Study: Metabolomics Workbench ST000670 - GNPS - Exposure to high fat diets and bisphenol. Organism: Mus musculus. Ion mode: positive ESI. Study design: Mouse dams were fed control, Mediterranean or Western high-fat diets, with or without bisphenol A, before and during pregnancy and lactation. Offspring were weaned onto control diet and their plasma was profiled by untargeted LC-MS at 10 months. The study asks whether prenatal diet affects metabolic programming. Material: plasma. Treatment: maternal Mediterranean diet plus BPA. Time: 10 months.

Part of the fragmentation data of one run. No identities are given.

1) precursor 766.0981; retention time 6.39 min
184.0721 ... 4
579.5314 ... 100
580.5347 ... 32
581.5385 ... 14
623.4994 ... 59
624.5048 ... 14
625.5086 ... 13
758.5686 ... 6
762.5823 ... 7
764.5296 ... 62

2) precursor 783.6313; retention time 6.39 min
86.0976 ... 2
124.9996 ... 5
184.0728 ... 100
184.9601 ... 3
185.0755 ... 30
781.0632 ... 10

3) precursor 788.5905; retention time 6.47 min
124.9998 ... 1
184.0730 ... 25
185.0753 ... 5
186.0773 ... 4
187.0800 ... 1
522.3522 ... 1
758.5677 ... 1
784.5823 ... 14
786.0715 ... 1
788.5972 ... 100

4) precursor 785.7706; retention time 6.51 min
86.0973 ... 3
124.9995 ... 7
184.0725 ... 100
184.8501 ... 3
184.8645 ... 2
184.9599 ... 6
185.0750 ... 32
783.0703 ... 16

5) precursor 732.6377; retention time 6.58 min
124.9996 ... 3
184.0731 ... 100
185.0759 ... 23
714.5960 ... 5
730.2577 ... 3

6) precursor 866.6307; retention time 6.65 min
184.0724 ... 16
758.5647 ... 4
808.5824 ... 100
816.5877 ... 27
866.6328 ... 20

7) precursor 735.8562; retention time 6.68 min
124.9996 ... 4
184.0732 ... 100
185.0759 ... 34
733.2164 ... 8

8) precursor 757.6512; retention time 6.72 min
184.0730 ... 100
698.4797 ... 2
739.6090 ... 2

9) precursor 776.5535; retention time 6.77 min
184.0722 ... 10
385.2716 ... 23
386.2760 ... 4
390.2733 ... 10
633.5245 ... 6
635.5346 ... 73
768.5868 ... 11
774.5421 ... 52
774.5862 ... 54
776.5555 ... 100

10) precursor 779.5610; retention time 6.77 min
184.0735 ... 5
478.3256 ... 9
504.3440 ... 16
577.5171 ... 11
635.5376 ... 82
760.5836 ... 9
768.5837 ... 5
774.5388 ... 11
774.5886 ... 10
776.5547 ... 100

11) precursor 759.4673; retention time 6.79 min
184.0728 ... 100
185.0756 ... 7
757.6194 ... 2

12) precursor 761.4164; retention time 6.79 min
86.0976 ... 3
124.9996 ... 8
184.0726 ... 100
184.8501 ... 2
184.8639 ... 3
184.9594 ... 6
185.0747 ... 28
497.3405 ... 3
759.1475 ... 15
759.5712 ... 4

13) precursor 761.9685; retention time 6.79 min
86.0974 ... 3
124.9994 ... 8
184.0723 ... 100
184.9599 ... 5
185.0747 ... 33
186.0769 ... 3
497.3405 ... 2
759.1453 ... 7

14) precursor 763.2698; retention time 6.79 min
124.9994 ... 3
184.0729 ... 100
185.0757 ... 30
186.0768 ... 15
761.1473 ... 2
761.5837 ... 10

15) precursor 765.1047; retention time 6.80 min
184.0724 ... 44
185.0755 ... 17
186.0774 ... 13
187.0788 ... 2
580.5389 ... 2
762.5875 ... 22
763.5901 ... 100

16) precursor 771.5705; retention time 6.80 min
184.0723 ... 100
185.0752 ... 12
579.5321 ... 7
580.5353 ... 7
760.5808 ... 80
761.5760 ... 12
762.5901 ... 22
763.5907 ... 93
764.5928 ... 58
765.5967 ... 36

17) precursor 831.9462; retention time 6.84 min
184.0724 ... 63
185.0756 ... 4
627.5328 ... 2
649.5126 ... 20
733.6176 ... 72
734.5667 ... 5
773.5042 ... 19
810.5989 ... 88
811.5994 ... 100
812.6035 ... 22

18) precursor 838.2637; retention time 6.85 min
124.9988 ... 3
184.0728 ... 100
185.0754 ... 32
186.0775 ... 17
187.0796 ... 2
835.5999 ... 25
836.6042 ... 96

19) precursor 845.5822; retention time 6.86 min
184.0723 ... 13
185.0750 ... 4
186.0771 ... 3
787.6038 ... 8
834.5983 ... 3
835.6071 ... 2
837.6103 ... 34
838.6132 ... 100

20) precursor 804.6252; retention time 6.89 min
124.9991 ... 3
184.0727 ... 65
264.2675 ... 12
524.3687 ... 3
606.5541 ... 5
624.5695 ... 16
642.5811 ... 3
786.6016 ... 100
804.6276 ... 15

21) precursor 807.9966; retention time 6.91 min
184.0726 ... 85
185.0753 ... 6
625.5153 ... 4
749.5067 ... 6
786.5978 ... 83
787.6016 ... 100
788.6031 ... 27
789.6031 ... 2

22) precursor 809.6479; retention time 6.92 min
124.9994 ... 2
184.0733 ... 100
786.5970 ... 7
787.6000 ... 5
808.0036 ... 4
809.6465 ... 54

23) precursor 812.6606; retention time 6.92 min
124.9997 ... 4
184.0730 ... 100
185.0757 ... 38
186.0773 ... 18
810.0034 ... 11
810.5973 ... 5

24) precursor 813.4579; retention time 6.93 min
184.0733 ... 100
185.0760 ... 33
186.0773 ... 20
810.9990 ... 5

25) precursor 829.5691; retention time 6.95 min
184.0724 ... 12
185.0753 ... 3
465.3394 ... 4
506.3599 ... 8
526.3293 ... 7
786.5877 ... 3
810.5889 ... 3
813.6084 ... 11
814.6097 ... 4
815.6121 ... 100

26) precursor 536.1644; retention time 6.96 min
149.0440 ... 6
167.0546 ... 8
281.0498 ... 11
299.0607 ... 97
344.9750 ... 15
359.0266 ... 11
415.0345 ... 25
503.1044 ... 34
519.1357 ... 27
536.1635 ... 100

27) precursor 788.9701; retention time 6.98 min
124.9995 ... 4
184.0729 ... 100
185.0759 ... 41
186.0773 ... 17
786.0774 ... 7

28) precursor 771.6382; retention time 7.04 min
184.0724 ... 19
341.3044 ... 17
627.5323 ... 100
628.5364 ... 6
629.5374 ... 6
630.5417 ... 29
768.5504 ... 16
771.6295 ... 57

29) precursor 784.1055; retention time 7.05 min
184.0724 ... 100
185.0757 ... 7
627.5344 ... 9
628.5360 ... 7
629.5365 ... 8
630.5432 ... 35
771.5664 ... 31
771.6271 ... 41
782.0554 ... 2
782.5645 ... 3

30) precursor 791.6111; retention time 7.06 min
124.9992 ... 5
184.0725 ... 100
185.0750 ... 5
186.0769 ... 5
187.0802 ... 3
502.3264 ... 3
524.3694 ... 5
603.5358 ... 3
786.5953 ... 84
791.6119 ... 84

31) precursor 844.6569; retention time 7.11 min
184.0724 ... 30
786.5987 ... 100
836.6128 ... 39

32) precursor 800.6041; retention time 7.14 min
184.0726 ... 20
653.5485 ... 1
794.6010 ... 11
800.6144 ... 100

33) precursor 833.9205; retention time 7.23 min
184.0728 ... 50
650.5195 ... 3
651.5303 ... 7
746.6041 ... 2
774.5148 ... 3
775.5221 ... 11
809.5873 ... 3
810.5994 ... 100
812.6134 ... 8
813.6159 ... 9

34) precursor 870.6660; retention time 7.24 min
184.0721 ... 14
653.5464 ... 2
675.5289 ... 22
799.5218 ... 24
812.6128 ... 100
858.5957 ... 100
870.6663 ... 23

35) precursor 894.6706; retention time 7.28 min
184.0728 ... 25
764.6056 ... 3
822.6331 ... 95
836.6138 ... 100
894.6689 ... 23

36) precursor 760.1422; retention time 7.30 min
124.9990 ... 2
184.0732 ... 100
185.0761 ... 4
253.2526 ... 2
327.2895 ... 2
579.5336 ... 91
720.5551 ... 3

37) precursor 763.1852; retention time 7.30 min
86.0973 ... 2
124.9996 ... 5
184.0731 ... 100
185.0756 ... 17
760.5843 ... 3
761.1577 ... 5

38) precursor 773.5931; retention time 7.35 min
184.0728 ... 100
185.0757 ... 10
762.5974 ... 9
771.1473 ... 3

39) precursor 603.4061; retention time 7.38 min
143.0156 ... 9
161.0289 ... 4
329.2130 ... 39
347.2220 ... 7
515.4117 ... 100
532.4381 ... 19

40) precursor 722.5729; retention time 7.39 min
579.5328 ... 8
580.5373 ... 13
581.5410 ... 100

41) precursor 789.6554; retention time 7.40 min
86.0975 ... 3
124.9997 ... 6
184.0729 ... 100
184.8507 ... 2
184.9602 ... 5
185.0754 ... 32
525.3727 ... 3
752.5568 ... 2
787.0903 ... 15

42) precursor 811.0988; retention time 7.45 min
184.0730 ... 100
627.5298 ... 3
628.5337 ... 2
751.5222 ... 4
752.5250 ... 3
793.6553 ... 3
797.6202 ... 5
809.0642 ... 2

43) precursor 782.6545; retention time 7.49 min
184.0724 ... 100
264.2671 ... 19
584.5732 ... 11
602.5836 ... 36
615.5637 ... 9
641.5735 ... 14
723.4853 ... 6
738.6177 ... 7
756.5765 ... 15
764.6354 ... 81

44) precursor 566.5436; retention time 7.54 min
252.2677 ... 6
264.2683 ... 69
282.2789 ... 9
518.5290 ... 3
530.5289 ... 9
548.5392 ... 100
566.5502 ... 17

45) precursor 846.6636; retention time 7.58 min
184.0726 ... 14
684.6390 ... 3
788.6147 ... 100
799.6650 ... 6
846.6586 ... 33

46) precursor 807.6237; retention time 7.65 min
184.0731 ... 58
185.0758 ... 5
624.5063 ... 2
624.5648 ... 3
666.5889 ... 9
748.5571 ... 4
755.6458 ... 2
773.5071 ... 2
773.5738 ... 3
773.6414 ... 100

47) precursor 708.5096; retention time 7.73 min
439.2035 ... 2
495.2668 ... 13
551.3267 ... 15
607.3907 ... 25
609.3905 ... 3
663.4507 ... 61
665.4645 ... 4
665.5076 ... 6
685.4329 ... 57
708.5112 ... 100

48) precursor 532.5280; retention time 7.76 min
89.0610 ... 4
133.0849 ... 4
143.0148 ... 21
151.0951 ... 41
319.2831 ... 6
329.2124 ... 21
333.2916 ... 5
383.3294 ... 100
515.4102 ... 44
532.5292 ... 50

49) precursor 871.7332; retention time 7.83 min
184.0724 ... 25
790.6263 ... 2
812.5659 ... 3
813.6819 ... 100
848.6494 ... 49
871.7354 ... 12

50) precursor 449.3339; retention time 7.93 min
59.0626 ... 100
59.0985 ... 3
59.7685 ... 2

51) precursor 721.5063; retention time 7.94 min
59.0624 ... 9
252.2714 ... 10
264.2675 ... 66
480.5135 ... 80
580.5396 ... 39
600.6090 ... 8
612.6033 ... 10
630.6180 ... 100
648.6331 ... 11
721.5060 ... 80

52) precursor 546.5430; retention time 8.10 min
143.0150 ... 9
151.0966 ... 67
329.2143 ... 34
347.3127 ... 8
428.3618 ... 8
487.2818 ... 8
515.4106 ... 100
532.3990 ... 7
532.4340 ... 18
546.5422 ... 91

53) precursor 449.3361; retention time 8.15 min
59.0625 ... 26
149.0235 ... 100
167.0341 ... 8
279.1587 ... 5
391.2837 ... 21
392.1328 ... 2
449.3356 ... 4

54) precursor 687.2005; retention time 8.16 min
311.2944 ... 31
362.0237 ... 6
430.0872 ... 8
431.0857 ... 8
432.0850 ... 9
550.6246 ... 24
643.5264 ... 93
666.5963 ... 19
666.6357 ... 87
687.1986 ... 100

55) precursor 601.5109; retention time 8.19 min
221.1129 ... 4
419.3503 ... 14
475.4196 ... 6
566.5106 ... 5
566.5412 ... 4
576.5345 ... 84
589.2928 ... 6
589.4545 ... 20
589.5273 ... 100
601.5154 ... 60

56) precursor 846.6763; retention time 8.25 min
184.0726 ... 22
650.6415 ... 23
668.6558 ... 38
759.5743 ... 11
787.5585 ... 25
788.6111 ... 23
806.5678 ... 15
812.6824 ... 13
830.5959 ... 100
830.6895 ... 55

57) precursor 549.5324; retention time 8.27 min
107.0498 ... 11
149.0599 ... 35
150.0627 ... 12
167.0702 ... 19
168.0735 ... 7
419.3517 ... 21
420.3554 ... 71
475.4138 ... 13
476.4182 ... 100
532.4794 ... 13

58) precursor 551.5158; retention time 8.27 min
149.0592 ... 38
150.0622 ... 19
163.1121 ... 14
419.3503 ... 28
420.3571 ... 85
475.4171 ... 13
476.4163 ... 100
532.4784 ... 14
549.5063 ... 66
551.5111 ... 17

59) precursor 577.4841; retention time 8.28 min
419.3546 ... 7
420.3543 ... 13
476.4143 ... 14
478.4225 ... 7
549.5125 ... 11
551.6305 ... 73
569.3595 ... 10
569.4337 ... 100
569.4669 ... 8
577.4857 ... 30

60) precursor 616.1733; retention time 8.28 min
420.3551 ... 11
476.4231 ... 5
517.4614 ... 5
551.6284 ... 18
557.1531 ... 5
557.1698 ... 7
569.4333 ... 35
577.4845 ... 15
577.5389 ... 89
616.1769 ... 100

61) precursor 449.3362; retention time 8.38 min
59.0621 ... 100
149.0249 ... 13
203.1271 ... 4
216.9755 ... 5
264.2636 ... 3
383.3245 ... 2
391.2808 ... 23
427.3578 ... 3
449.3384 ... 43

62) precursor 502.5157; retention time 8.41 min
89.0611 ... 8
107.0719 ... 30
175.1648 ... 5
289.2718 ... 23
303.2862 ... 27
442.3645 ... 7
467.4042 ... 11
485.3539 ... 14
485.4904 ... 40
502.5204 ... 100

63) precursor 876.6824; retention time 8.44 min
184.0724 ... 14
577.5175 ... 3
834.6783 ... 99
876.6818 ... 100

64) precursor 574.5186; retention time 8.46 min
59.0617 ... 7
165.0528 ... 5
221.1154 ... 7
259.1692 ... 12
529.4568 ... 62
549.5568 ... 5
566.3433 ... 7
566.3588 ... 5
566.5943 ... 22
574.5135 ... 100

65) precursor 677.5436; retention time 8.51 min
579.5325 ... 3
617.1787 ... 16
670.6089 ... 100
677.5463 ... 44

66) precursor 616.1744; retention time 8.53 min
252.2645 ... 4
264.2668 ... 70
282.2774 ... 7
449.3331 ... 6
557.1575 ... 10
586.5860 ... 11
604.5014 ... 5
604.5351 ... 20
604.5993 ... 100
616.1733 ... 98

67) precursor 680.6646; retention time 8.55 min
59.0625 ... 29
607.3908 ... 13
636.6287 ... 17
644.5930 ... 26
645.5402 ... 28
645.5960 ... 54
654.5461 ... 14
654.6364 ... 88
663.4527 ... 52
680.6650 ... 100

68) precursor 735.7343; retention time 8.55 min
88.1124 ... 60
551.3267 ... 18
607.3895 ... 20
630.6210 ... 19
645.5429 ... 19
645.5913 ... 28
654.6378 ... 42
663.4529 ... 54
680.6642 ... 91
735.7283 ... 100

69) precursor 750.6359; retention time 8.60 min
359.2193 ... 10
369.3521 ... 6
630.6221 ... 3
727.5625 ... 100
750.6382 ... 34

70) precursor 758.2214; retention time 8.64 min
184.0727 ... 12
299.0608 ... 14
355.0695 ... 4
359.0275 ... 6
415.0354 ... 5
429.0875 ... 8
503.1066 ... 12
739.5636 ... 5
739.6328 ... 7
758.2198 ... 100

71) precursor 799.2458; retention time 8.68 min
149.0243 ... 12
184.0758 ... 17
297.1417 ... 14
391.2836 ... 27
392.2872 ... 19
629.5456 ... 100
665.4858 ... 87
665.5420 ... 14
665.6190 ... 23
799.2439 ... 66

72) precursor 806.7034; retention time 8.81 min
102.1282 ... 13
184.0724 ... 100
369.3506 ... 84
623.4993 ... 6
687.5671 ... 12
705.5007 ... 4
722.4962 ... 6
722.6066 ... 39
747.4899 ... 6
806.6935 ... 52

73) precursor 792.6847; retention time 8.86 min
88.1122 ... 11
184.0718 ... 12
310.3093 ... 10
385.2729 ... 5
647.6309 ... 18
761.5875 ... 2
788.6093 ... 100
792.6785 ... 58

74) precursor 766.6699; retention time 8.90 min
88.1122 ... 19
383.3696 ... 4
384.3705 ... 4
579.5301 ... 8
580.5380 ... 5
725.5430 ... 36
737.5301 ... 5
737.6171 ... 98
737.7440 ... 24
766.6663 ... 100

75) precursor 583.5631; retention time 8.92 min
149.0268 ... 12
251.0517 ... 19
307.1037 ... 21
313.2724 ... 59
363.1701 ... 62
419.2301 ... 17
475.2710 ... 18
492.3983 ... 100
565.5521 ... 87
583.5631 ... 42

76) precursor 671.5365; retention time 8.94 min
252.2673 ... 8
264.2677 ... 74
282.2791 ... 11
303.1944 ... 4
368.3864 ... 3
602.6252 ... 4
614.6201 ... 12
632.6304 ... 96
650.6444 ... 10
671.5347 ... 100

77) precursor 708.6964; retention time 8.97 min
59.0625 ... 16
264.2674 ... 10
282.2779 ... 1
614.6210 ... 2
632.5630 ... 13
632.6315 ... 26
650.6420 ... 1
663.4471 ... 1
706.4304 ... 1
708.6954 ... 100

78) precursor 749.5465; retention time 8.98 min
264.2673 ... 7
369.3499 ... 14
370.3514 ... 6
632.6353 ... 22
650.6442 ... 7
708.6964 ... 26
727.5546 ... 8
744.5902 ... 36
744.6993 ... 3
749.5466 ... 100

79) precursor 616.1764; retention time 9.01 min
269.3007 ... 2
339.2878 ... 8
529.4641 ... 4
557.1578 ... 12
591.5718 ... 12
591.6271 ... 3
609.4936 ... 2
609.5724 ... 5
609.6339 ... 8
616.1747 ... 100

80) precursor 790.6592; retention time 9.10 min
88.1124 ... 18
184.0724 ... 75
185.0763 ... 7
284.2932 ... 9
337.2730 ... 47
368.3890 ... 11
617.5837 ... 82
634.6473 ... 100
635.5933 ... 40
652.6581 ... 87

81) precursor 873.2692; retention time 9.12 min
59.0637 ... 3
184.0723 ... 100
185.0763 ... 4
785.5854 ... 10
786.5971 ... 48
804.5486 ... 3
846.6935 ... 19
869.8943 ... 4
870.9146 ... 4
873.2609 ... 21

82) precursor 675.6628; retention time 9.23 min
360.3521 ... 71
640.6276 ... 100
658.6376 ... 3
675.6651 ... 21

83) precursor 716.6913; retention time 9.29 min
59.0624 ... 29
325.2125 ... 2
343.2227 ... 8
703.6893 ... 2
711.5646 ... 100
716.6884 ... 64

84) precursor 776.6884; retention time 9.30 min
88.1123 ... 21
184.0715 ... 26
369.3484 ... 47
640.6252 ... 47
671.5728 ... 10
711.5604 ... 11
716.6871 ... 22
734.5605 ... 97
734.6375 ... 100
734.6828 ... 9

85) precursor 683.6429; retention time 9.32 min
361.3523 ... 2
367.3365 ... 2
368.3400 ... 3
369.3524 ... 7
370.3541 ... 8
642.6335 ... 17
644.6377 ... 27
648.5760 ... 3
679.6130 ... 100
680.6191 ... 18

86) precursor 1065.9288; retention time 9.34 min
149.0230 ... 13
167.0337 ... 5
279.1580 ... 11
360.3523 ... 5
391.2845 ... 100
640.6286 ... 73
675.6641 ... 20
745.6221 ... 4
745.7410 ... 7
1065.9337 ... 21

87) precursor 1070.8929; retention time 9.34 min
391.2841 ... 18
413.2656 ... 93
414.2680 ... 2
640.6269 ... 22
675.6614 ... 4
680.6201 ... 85
1065.9396 ... 7
1070.8920 ... 100

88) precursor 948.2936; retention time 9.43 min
59.0623 ... 5
784.5821 ... 1
888.5692 ... 2
931.7766 ... 1
945.2332 ... 1
948.2845 ... 100

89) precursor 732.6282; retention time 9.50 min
319.2222 ... 9
369.3515 ... 50
439.3757 ... 30
467.4078 ... 38
495.4387 ... 55
685.5537 ... 89
685.6136 ... 9
712.5685 ... 57
712.6412 ... 100
732.6228 ... 77

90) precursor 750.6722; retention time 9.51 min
88.1125 ... 22
369.3515 ... 2
685.5443 ... 2
712.5611 ... 1
712.6379 ... 2
732.5405 ... 1
732.5743 ... 1
732.6305 ... 3
745.6284 ... 20
750.6745 ... 100

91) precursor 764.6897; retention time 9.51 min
102.1280 ... 14
579.5343 ... 6
617.1808 ... 4
687.5790 ... 2
732.6307 ... 2
745.6272 ... 14
750.5562 ... 22
750.6737 ... 100
764.6900 ... 29

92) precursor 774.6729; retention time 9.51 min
88.1128 ... 24
184.0717 ... 7
579.5287 ... 11
745.6258 ... 6
750.5574 ... 9
750.6716 ... 41
764.5252 ... 3
764.5917 ... 27
764.6852 ... 34
774.6729 ... 100

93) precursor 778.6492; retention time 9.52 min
491.3403 ... 18
579.5369 ... 5
743.6202 ... 45
750.5635 ... 9
750.6750 ... 21
761.6369 ... 26
764.5967 ... 15
764.6929 ... 15
774.6772 ... 100
778.6569 ... 67

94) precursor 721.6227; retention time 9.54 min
59.0614 ... 19
277.2152 ... 4
295.2255 ... 6
369.3509 ... 30
551.3262 ... 2
580.5419 ... 3
663.4535 ... 4
663.5571 ... 3
663.5801 ... 6
721.6198 ... 100

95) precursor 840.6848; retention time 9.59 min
184.0723 ... 11
543.4384 ... 3
545.4570 ... 2
579.5294 ... 2
599.5050 ... 4
623.5037 ... 2
775.5440 ... 2
782.5703 ... 5
806.5680 ... 86
840.6902 ... 100

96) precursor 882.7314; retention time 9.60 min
88.1128 ... 5
184.0722 ... 5
543.4368 ... 5
599.5059 ... 7
763.5125 ... 4
782.5682 ... 6
806.5685 ... 23
840.5543 ... 4
840.6915 ... 100
882.7269 ... 52

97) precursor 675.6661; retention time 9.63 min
360.3510 ... 21
557.1635 ... 10
616.1752 ... 82
640.6273 ... 100
675.6613 ... 13

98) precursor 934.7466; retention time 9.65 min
184.0723 ... 13
623.5026 ... 11
786.5965 ... 100
917.7148 ... 2
934.7495 ... 23

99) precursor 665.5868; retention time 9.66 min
277.2162 ... 8
295.2242 ... 7
313.2724 ... 15
341.3070 ... 7
367.3213 ... 51
369.3501 ... 21
383.3291 ... 7
395.3555 ... 7
647.6331 ... 100
648.5511 ... 8

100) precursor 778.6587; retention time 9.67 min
271.0480 ... 10
367.3235 ... 9
491.3390 ... 32
507.3315 ... 8
522.5181 ... 8
647.6315 ... 20
665.6412 ... 12
743.6184 ... 98
761.6279 ... 33
778.6568 ... 100
